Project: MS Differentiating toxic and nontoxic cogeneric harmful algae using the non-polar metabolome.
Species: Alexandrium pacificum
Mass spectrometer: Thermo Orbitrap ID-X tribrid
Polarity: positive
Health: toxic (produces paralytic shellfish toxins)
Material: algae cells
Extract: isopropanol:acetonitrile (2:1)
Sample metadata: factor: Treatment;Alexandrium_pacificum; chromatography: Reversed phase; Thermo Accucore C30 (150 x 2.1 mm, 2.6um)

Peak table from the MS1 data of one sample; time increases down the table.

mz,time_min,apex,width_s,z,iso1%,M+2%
702.547,5.41,8.2e5,6,1,50,-
1566.039,5.41,7.0e5,3,-,-,-
1167.026,5.41,5.6e5,4,1,71,-
728.619,5.41,5.3e5,6,-,-,-
385.274,5.41,1.7e6,7,1,25,-
948.671,5.41,1.7e6,12,-,-,-
311.237,5.41,1.6e6,6,1,23,-
992.698,5.41,1.2e6,9,1,67,-
173.449,5.41,9.3e5,9,-,-,-
731.484,5.41,7.0e5,7,1,49,-
899.659,5.41,6.4e5,4,-,-,-
293.226,5.41,6.4e5,4,-,-,-
942.682,5.41,5.6e5,12,1,56,-
1012.637,5.41,5.3e5,4,1,59,-
632.525,5.42,2.8e6,6,1,41,-
860.661,5.42,1.3e6,3,1,46,-
962.708,5.42,1.1e6,6,1,81,-
924.671,5.42,5.7e5,10,1,68,-
907.522,5.43,9.1e5,5,-,-,-
924.525,5.43,6.2e5,4,-,-,-
1567.042,5.43,6.2e5,4,1,93,-
742.635,5.43,5.9e5,3,1,74,-
928.724,5.43,5.8e5,8,-,-,-
1325.063,5.44,1.8e6,4,1,85,46
774.609,5.45,3.6e6,6,1,45,15
782.593,5.45,1.5e6,6,1,62,19
936.692,5.45,9.6e5,6,1,85,-
779.565,5.45,7.9e5,4,1,36,-
848.640,5.45,7.2e5,7,-,-,-
1330.018,5.46,4.2e6,4,1,86,48
339.289,5.46,4.0e6,5,1,19,-
649.519,5.46,2.3e6,4,1,43,13
923.553,5.46,1.5e6,5,1,68,26
693.614,5.46,1.4e6,6,1,45,-
452.483,5.46,1.1e6,5,1,34,-
756.578,5.46,6.1e5,4,-,-,-
944.697,5.46,5.5e5,4,-,-,-
846.624,5.46,5.3e5,6,1,83,-
968.698,5.47,1.4e6,9,1,63,-
711.567,5.47,1.2e6,4,1,56,-
949.675,5.47,1.2e6,12,-,-,-
705.486,5.48,1.6e6,5,1,38,-
1351.078,5.48,1.3e6,3,1,76,40
719.630,5.48,9.6e5,6,1,53,-
977.706,5.48,6.2e5,7,-,-,-
886.677,5.49,4.6e6,4,1,42,15
687.566,5.49,4.1e6,5,1,11,-
866.651,5.49,7.9e5,12,1,60,-
1010.658,5.49,6.3e5,4,-,-,-
757.499,5.49,5.7e5,7,1,55,-
796.609,5.49,5.4e5,3,1,36,-
1356.034,5.50,2.8e6,4,1,104,47
914.708,5.50,9.3e5,4,1,66,-
916.666,5.50,5.9e5,8,-,-,-
758.593,5.50,5.3e5,5,-,-,-
1082.802,5.51,3.0e6,5,1,76,31
1096.818,5.51,2.7e6,4,1,55,27
956.755,5.51,1.9e6,4,1,64,24
593.456,5.51,1.7e6,5,1,40,9
970.771,5.51,1.4e6,4,1,58,20
1482.081,5.51,6.5e5,4,1,117,70
610.483,5.52,3.0e6,4,1,48,-
1040.755,5.53,1.2e6,5,1,84,24
910.677,5.53,1.1e6,6,1,61,-
976.702,5.53,7.4e5,14,-,-,-
960.771,5.53,5.3e5,8,1,73,-
792.575,5.53,1.4e6,4,1,60,-
492.405,5.53,7.8e5,11,-,-,-
602.536,5.53,6.7e5,4,-,-,-
994.771,5.53,5.3e5,6,1,72,-
837.614,5.53,5.2e5,5,1,45,-
980.755,5.54,8.6e5,5,1,78,16
800.604,5.56,5.6e5,2,-,-,-
478.389,5.57,1.7e6,9,-,-,-
616.530,5.57,1.1e6,7,1,41,-
840.573,5.57,5.5e5,5,1,46,-
755.591,5.57,5.4e5,4,1,41,-
733.609,5.58,2.6e6,6,1,47,12
924.556,5.59,5.3e5,5,-,-,-
413.266,5.60,7.1e5,7,1,32,-
391.284,5.61,3.2e6,26,-,-,-
631.452,5.61,6.5e5,4,1,36,-
953.706,5.61,5.8e5,19,-,-,-
558.509,5.62,2.9e6,4,1,36,6
523.472,5.62,1.1e6,4,1,38,-
1098.985,5.62,8.3e5,3,1,76,30
808.608,5.62,5.6e5,7,1,62,-
583.633,5.63,9.8e5,2,-,-,-
1129.956,5.64,3.3e6,4,1,96,31
588.499,5.64,1.1e6,17,-,-,-
483.516,5.66,1.1e6,4,-,-,-
824.661,5.66,5.6e5,5,1,41,-
549.488,5.67,2.3e6,4,1,43,8
315.232,5.67,1.0e6,10,-,-,-
952.703,5.67,8.0e5,14,-,-,-
621.557,5.67,5.4e5,5,1,47,-
339.289,5.67,5.2e5,4,-,-,-
638.572,5.67,5.1e5,7,1,53,-
1151.016,5.68,1.2e6,4,1,70,30
1048.000,5.68,1.0e6,4,1,64,29
1069.982,5.68,6.9e5,4,1,68,33
900.672,5.68,6.6e5,7,-,-,-
173.448,5.68,5.1e5,11,-,-,-
605.454,5.69,6.5e5,4,-,-,-
1326.866,5.69,5.4e5,4,1,75,28
949.675,5.69,5.1e5,6,-,-,-
715.527,5.70,3.1e6,4,1,43,13
832.607,5.70,2.8e6,4,1,62,20
994.713,5.70,1.6e6,7,1,68,-
962.011,5.70,1.3e6,6,1,74,36
920.697,5.70,1.1e6,5,1,70,-
749.677,5.70,9.2e5,4,1,57,-
673.588,5.70,8.7e5,4,1,41,-
871.786,5.70,7.8e5,7,1,84,15
503.491,5.70,6.9e5,7,1,36,-
928.724,5.70,6.4e5,6,1,59,-
507.525,5.71,2.6e6,4,1,33,-
639.496,5.71,1.9e6,4,1,46,10
738.603,5.71,1.2e6,4,1,39,13
526.567,5.71,1.1e6,8,1,31,-
1232.003,5.71,9.1e5,3,1,77,41
1205.987,5.71,8.9e5,3,1,94,40
693.614,5.71,8.6e5,4,1,52,-
1282.019,5.71,6.1e5,5,1,88,44
594.630,5.72,1.1e6,4,1,35,-
608.645,5.72,7.6e5,4,1,25,-
938.708,5.72,7.5e5,14,1,66,-
916.745,5.72,6.0e5,7,1,50,-
665.533,5.72,5.2e5,4,-,-,-
665.512,5.73,4.1e6,5,1,56,12
688.588,5.73,1.3e6,4,1,44,-
643.530,5.73,8.5e5,4,-,-,-
733.609,5.74,4.6e6,5,1,46,14
1058.802,5.74,4.3e6,4,1,60,23
1072.818,5.74,2.5e6,5,1,76,28
755.591,5.74,2.5e6,4,1,49,15
1016.755,5.74,1.7e6,5,1,74,27
778.667,5.74,1.5e6,4,1,51,13
993.679,5.74,6.8e5,5,1,65,25
644.533,5.74,5.8e5,4,-,-,-
970.713,5.75,8.0e5,6,1,73,-
849.517,5.75,7.3e5,4,1,60,-
766.577,5.76,2.3e6,7,1,60,18
942.549,5.76,1.3e6,4,1,41,-
820.714,5.76,1.2e6,4,1,54,14
658.577,5.76,5.3e5,8,1,50,-
1026.653,5.76,2.8e6,4,1,80,19
1040.669,5.76,2.1e6,4,1,77,26
907.522,5.76,2.0e6,4,1,67,23
938.541,5.76,1.2e6,5,-,-,-
961.530,5.76,1.1e6,4,1,60,-
982.771,5.76,1.1e6,5,1,54,16
912.692,5.76,9.7e5,4,1,45,18
707.594,5.76,9.2e5,7,1,67,-
940.724,5.76,6.2e5,6,1,52,-
996.786,5.76,5.8e5,5,-,-,-
592.530,5.77,6.4e5,9,-,-,-
686.572,5.78,2.6e6,6,1,50,14
291.232,5.79,6.8e5,10,1,23,-
1066.771,5.81,3.5e6,4,1,76,26
1043.695,5.81,1.8e6,5,1,70,25
762.603,5.81,7.2e5,4,1,45,-
630.582,5.81,6.8e5,5,1,46,-
566.551,5.81,6.6e5,5,1,39,-
588.535,5.81,5.8e5,4,1,41,-
812.619,5.82,1.0e6,4,1,53,24
560.504,5.82,5.4e5,5,-,-,-
649.517,5.85,4.5e6,5,1,47,13
672.593,5.85,4.0e6,5,1,45,11
806.591,5.85,5.3e5,6,1,52,-
568.530,5.86,3.3e6,5,1,35,10
758.222,5.86,2.2e6,4,1,46,37
610.577,5.86,1.9e6,6,1,45,13
616.551,5.86,1.1e6,5,1,35,-
1242.023,5.86,5.8e5,4,1,85,40
826.598,5.86,5.5e5,4,1,43,24
621.507,5.86,5.2e5,5,1,46,-
523.472,5.87,3.3e6,5,1,36,7
540.499,5.87,1.9e6,4,1,37,7
614.514,5.87,1.6e6,5,1,43,10
624.593,5.87,7.7e5,6,1,46,-
295.263,5.87,6.9e5,5,1,21,-
615.496,5.87,4.2e6,4,1,38,9
545.454,5.87,1.6e6,5,1,35,-
1208.003,5.87,1.5e6,4,1,85,40
683.483,5.87,5.6e5,4,1,46,-
575.503,5.88,9.7e5,4,1,41,9
798.682,5.88,7.2e5,6,1,48,21
507.525,5.88,7.0e5,6,1,45,-
638.572,5.88,6.3e5,5,1,62,-
636.556,5.93,1.7e6,5,1,40,8
436.342,5.93,1.3e6,46,1,32,-
641.512,5.94,5.4e5,6,1,46,-
1020.729,5.97,5.2e5,17,-,-,-
762.603,5.98,1.8e6,4,1,51,14
972.786,5.99,2.5e6,4,1,66,24
958.771,5.99,4.1e6,4,1,67,23
888.692,5.99,2.5e6,4,1,63,16
916.724,5.99,2.0e6,4,1,45,15
893.648,5.99,1.0e6,4,1,57,16
660.556,6.00,1.8e6,6,1,49,11
560.504,6.01,7.3e5,4,1,38,-
629.550,6.04,1.9e6,5,1,43,14
351.253,6.04,9.3e5,10,-,-,-
996.786,6.06,7.0e5,6,1,84,21
1084.838,6.06,6.4e5,3,1,52,-
850.656,6.06,5.1e5,21,-,-,-
1022.802,6.08,4.0e6,6,1,74,26
966.739,6.08,2.9e6,6,1,66,19
943.663,6.08,1.7e6,6,1,67,23
982.771,6.08,1.2e6,6,1,62,17
642.546,6.08,1.1e6,11,1,39,10
938.708,6.09,4.5e6,6,1,62,18
614.514,6.09,1.7e6,6,1,40,6
912.693,6.09,7.5e5,7,1,63,-
684.593,6.09,5.4e5,12,1,48,-
769.607,6.11,5.6e5,5,1,42,-
610.541,6.12,1.8e6,6,1,40,12
1040.755,6.12,8.1e5,4,1,75,27
716.655,6.12,7.3e5,5,1,46,-
1110.833,6.12,7.2e5,4,1,92,34
1244.039,6.12,6.9e5,6,1,90,52
1218.023,6.12,6.1e5,4,1,85,33
1280.075,6.13,2.3e6,4,1,95,37
673.588,6.13,7.0e5,4,1,42,-
661.588,6.13,6.5e5,4,1,44,-
667.506,6.13,5.7e5,5,1,48,-
902.708,6.13,5.5e5,4,1,76,-
568.566,6.14,4.1e6,4,1,42,8
615.496,6.14,7.3e5,6,1,35,-
584.525,6.14,5.8e5,6,1,52,-
687.604,6.16,7.2e5,5,1,53,-
828.614,6.16,6.2e5,4,1,55,-
832.606,6.17,1.5e6,5,1,57,16
952.703,6.17,6.7e5,6,1,61,-
820.607,6.18,9.4e5,5,1,52,16
666.687,6.19,4.2e6,5,1,46,11
967.579,6.19,2.7e6,4,1,76,19
610.625,6.19,1.7e6,4,1,36,10
1054.684,6.19,1.0e6,4,1,83,24
587.549,6.19,5.6e5,5,1,35,-
636.556,6.20,1.5e6,5,1,39,12
736.588,6.20,9.2e5,6,1,45,19
1068.700,6.20,8.1e5,5,1,74,-
952.724,6.21,6.8e5,6,1,69,19
957.679,6.21,6.4e5,6,1,68,20
830.687,6.22,9.4e5,5,1,48,14
844.703,6.22,6.4e5,5,1,54,-
566.514,6.22,9.7e5,5,1,37,-
760.609,6.22,6.8e5,5,1,46,105
549.488,6.22,5.2e5,5,1,37,-
594.546,6.23,9.6e5,4,1,33,-
413.266,6.25,7.7e5,32,-,-,-
958.771,6.27,8.9e5,5,1,61,17
972.786,6.27,5.4e5,4,1,81,24
1060.818,6.28,1.7e6,4,1,79,24
1074.833,6.28,1.1e6,4,1,72,27
784.666,6.28,8.6e5,7,1,55,19
1018.770,6.28,7.1e5,4,1,79,20
990.739,6.29,1.4e6,4,1,57,28
888.692,6.29,6.8e5,4,1,49,18
616.509,6.30,1.0e6,4,1,49,-
1030.603,6.31,6.3e5,4,1,89,39
712.588,6.32,3.3e6,5,1,46,13
925.488,6.32,2.4e6,4,1,66,37
998.802,6.32,2.2e6,5,1,80,23
942.739,6.32,1.4e6,5,1,68,20
810.625,6.32,1.4e6,4,1,57,19
880.703,6.32,1.3e6,6,1,73,19
959.493,6.32,8.4e5,4,1,64,29
838.656,6.32,6.2e5,4,1,61,-
965.480,6.32,5.5e5,4,1,71,58
341.305,6.32,5.1e5,5,-,-,-
691.527,6.33,4.6e6,5,1,47,9
984.786,6.33,3.9e6,5,1,60,21
914.708,6.33,3.1e6,5,1,69,20
714.603,6.33,1.9e6,6,1,60,11
894.718,6.33,1.0e6,4,1,61,17
919.664,6.33,7.2e5,6,1,58,20
717.543,6.33,5.7e5,4,1,46,-
908.755,6.34,3.8e6,4,1,58,23
838.677,6.34,3.1e6,4,1,60,15
922.771,6.34,2.4e6,4,1,66,21
866.708,6.34,1.4e6,5,1,68,15
843.632,6.34,7.1e5,5,1,53,-
669.545,6.34,6.1e5,5,-,-,-
644.561,6.34,3.3e6,4,1,47,11
1024.817,6.34,8.4e5,3,1,73,27
649.517,6.34,8.1e5,4,1,42,-
790.598,6.34,5.2e5,4,1,68,-
938.708,6.35,1.8e6,5,1,51,-
660.556,6.35,1.8e6,6,1,45,-
900.729,6.35,1.8e6,4,1,68,20
1008.786,6.35,1.7e6,5,1,73,-
1010.802,6.35,1.3e6,4,1,88,25
940.724,6.35,1.1e6,5,1,69,-
966.739,6.35,8.6e5,6,1,64,-
590.551,6.35,7.5e5,4,1,48,-
677.656,6.35,6.6e5,4,1,51,-
968.755,6.35,6.0e5,4,1,62,-
948.729,6.35,5.5e5,10,-,-,-
1022.802,6.36,1.1e6,5,1,71,-
906.718,6.36,7.0e5,4,-,-,-
747.625,6.37,2.2e6,6,1,52,16
1034.802,6.38,7.8e5,7,1,68,-
976.760,6.38,7.3e5,5,1,58,-
906.682,6.39,5.5e5,6,1,49,107
906.661,6.40,2.8e6,4,1,71,21
883.585,6.40,1.7e6,4,1,59,19
1254.866,6.40,1.1e6,4,1,73,24
948.708,6.40,9.0e5,4,1,75,24
842.687,6.40,8.7e5,5,1,46,-
866.630,6.41,2.1e6,4,1,61,21
672.593,6.41,1.7e6,4,1,47,12
1166.787,6.41,5.9e5,4,1,79,36
962.723,6.41,5.8e5,4,1,87,-
967.579,6.42,2.0e6,3,1,74,14
1022.744,6.42,9.7e5,15,1,75,-
911.745,6.42,7.8e5,4,1,54,-
1031.753,6.42,7.8e5,16,-,-,-
978.718,6.42,6.7e5,9,1,67,-
1092.738,6.43,4.2e6,3,1,69,20
1046.744,6.43,9.9e5,19,1,81,25
1070.823,6.43,9.7e5,4,1,66,37
1060.818,6.43,6.1e5,4,1,70,-
788.661,6.43,5.4e5,3,1,52,-
720.662,6.44,1.4e6,3,1,46,9
762.709,6.44,1.4e6,3,1,58,-
952.703,6.44,1.1e6,6,1,74,-
857.648,6.44,9.2e5,3,1,46,-
990.739,6.44,8.3e5,4,1,73,-
712.609,6.44,7.7e5,6,1,50,-
980.734,6.44,6.8e5,9,1,70,26
776.724,6.44,6.7e5,3,1,54,-
853.675,6.44,6.1e5,9,-,-,-
738.625,6.44,5.7e5,5,1,54,-
880.724,6.44,5.4e5,4,1,57,-
850.656,6.44,5.3e5,6,1,75,-
832.241,6.45,3.1e6,4,1,60,40
697.585,6.45,3.0e6,3,1,46,11
854.630,6.45,1.8e6,5,1,69,17
852.693,6.45,1.2e6,4,1,66,-
964.724,6.45,9.4e5,8,1,70,-
788.724,6.45,7.9e5,3,1,43,-
883.664,6.45,5.9e5,4,1,47,-
877.653,6.45,5.6e5,4,-,-,-
723.601,6.46,1.7e6,3,1,56,-
960.786,6.46,9.5e5,4,1,58,-
746.677,6.46,8.5e5,3,1,50,16
878.708,6.46,7.7e5,3,1,52,-
659.484,6.46,6.0e5,3,1,36,-
701.619,6.46,4.6e6,4,1,44,12
890.708,6.46,2.5e6,4,1,56,13
1155.047,6.46,2.0e6,3,1,75,34
872.698,6.46,1.9e6,4,1,62,18
920.698,6.46,1.3e6,15,1,52,-
1028.734,6.46,9.3e5,5,1,95,-
551.503,6.47,2.2e6,4,1,32,-
904.703,6.47,1.7e6,10,-,-,-
974.802,6.47,5.9e5,4,1,54,-
883.643,6.47,5.2e5,12,-,-,-
371.316,6.48,2.0e6,6,1,24,-
878.687,6.48,2.0e6,5,-,-,-
313.274,6.48,1.8e6,4,-,-,-
946.713,6.48,1.7e6,17,1,64,-
392.288,6.48,1.5e6,6,1,16,-
896.698,6.48,1.4e6,6,1,60,-
1006.749,6.48,1.2e6,8,1,59,21
1030.749,6.48,1.1e6,17,-,-,-
864.693,6.48,1.1e6,6,1,65,19
640.588,6.48,7.8e5,4,1,42,-
1120.886,6.48,7.4e5,3,1,58,32
595.530,6.48,6.9e5,4,1,46,-
710.593,6.48,6.7e5,4,1,51,-
820.666,6.48,6.6e5,4,1,44,-
1078.047,6.48,5.6e5,3,-,-,-
804.614,6.48,5.6e5,4,1,41,-
338.342,6.48,5.4e5,17,-,-,-
940.723,6.49,3.8e6,4,1,60,18
902.687,6.49,1.7e6,15,1,68,-
916.724,6.49,1.3e6,4,1,59,-
1104.063,6.49,1.3e6,3,1,79,33
339.289,6.49,1.1e6,3,1,28,-
899.818,6.49,6.4e5,3,1,56,-
642.525,6.49,6.0e5,4,-,-,-
812.619,6.49,5.8e5,3,1,56,-
596.645,6.50,4.2e6,4,1,36,7
922.714,6.50,3.4e6,9,1,64,17
610.661,6.50,2.7e6,4,1,40,12
525.488,6.50,2.1e6,4,1,37,-
542.514,6.50,2.0e6,4,1,44,-
766.635,6.50,7.8e5,4,1,63,-
736.609,6.50,6.9e5,5,1,46,-
743.559,6.51,4.0e6,4,1,52,17
648.593,6.51,2.6e6,4,1,40,-
1010.802,6.51,1.4e6,4,1,65,-
535.556,6.51,1.4e6,4,1,50,-
1024.818,6.51,1.0e6,4,1,63,28
748.567,6.51,1.0e6,8,1,58,26
1338.081,6.51,9.0e5,3,1,104,37
